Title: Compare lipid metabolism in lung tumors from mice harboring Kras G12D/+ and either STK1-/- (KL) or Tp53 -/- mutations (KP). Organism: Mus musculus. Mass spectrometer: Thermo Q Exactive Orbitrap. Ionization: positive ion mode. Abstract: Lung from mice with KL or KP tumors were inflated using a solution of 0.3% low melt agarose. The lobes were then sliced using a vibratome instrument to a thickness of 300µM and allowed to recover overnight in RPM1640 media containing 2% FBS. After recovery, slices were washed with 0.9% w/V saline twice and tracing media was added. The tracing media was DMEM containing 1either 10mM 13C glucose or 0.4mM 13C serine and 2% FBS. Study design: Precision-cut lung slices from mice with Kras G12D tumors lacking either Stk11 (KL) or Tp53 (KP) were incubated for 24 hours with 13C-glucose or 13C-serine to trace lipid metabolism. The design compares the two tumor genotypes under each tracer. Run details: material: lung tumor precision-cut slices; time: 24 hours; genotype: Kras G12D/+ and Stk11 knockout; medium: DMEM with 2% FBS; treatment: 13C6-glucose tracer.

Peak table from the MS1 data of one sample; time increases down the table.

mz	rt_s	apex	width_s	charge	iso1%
1592.280	772	1.0e6	4	1	113
800.656	773	7.6e6	6	-	-
807.680	773	5.3e6	7	-	-
806.676	773	4.8e6	6	-	-
797.645	773	3.9e6	5	-	-
1560.231	773	3.4e6	6	1	114
1630.255	773	2.5e6	5	1	54
1573.262	773	2.2e6	8	1	89
1610.247	773	1.7e6	8	1	73
1602.230	773	1.3e6	8	-	-
826.572	773	1.1e6	10	-	-
1595.290	773	1.0e6	3	-	-
1557.231	773	2.8e6	6	-	-
758.607	773	1.5e6	6	1	72
1542.146	773	1.5e6	4	1	81
592.566	773	1.4e6	7	1	55
574.555	773	1.4e6	5	-	-
1587.204	773	1.1e6	5	-	-
732.580	773	9.8e5	6	-	-
733.585	773	8.8e5	9	-	-
808.666	774	1.9e6	6	-	-
655.566	774	1.1e6	7	-	-
1626.241	774	5.0e6	5	1	106
1584.191	774	2.9e6	4	1	86
717.562	774	1.2e6	8	-	-
769.622	775	4.8e6	8	-	-
1649.293	775	2.9e6	4	1	92
1564.224	775	1.0e6	5	1	147
1622.330	776	7.4e6	5	1	105
716.559	776	3.2e6	6	-	-
1607.245	776	2.3e6	5	1	116
946.719	776	2.2e6	6	1	67
860.613	776	2.0e6	10	-	-
823.708	776	1.5e6	7	1	43
818.691	776	1.3e6	7	1	68
1546.236	776	9.9e5	4	-	-
564.538	777	2.1e6	6	1	41
599.575	777	1.3e6	5	-	-
601.582	777	1.3e6	4	-	-
849.624	777	1.1e6	13	-	-
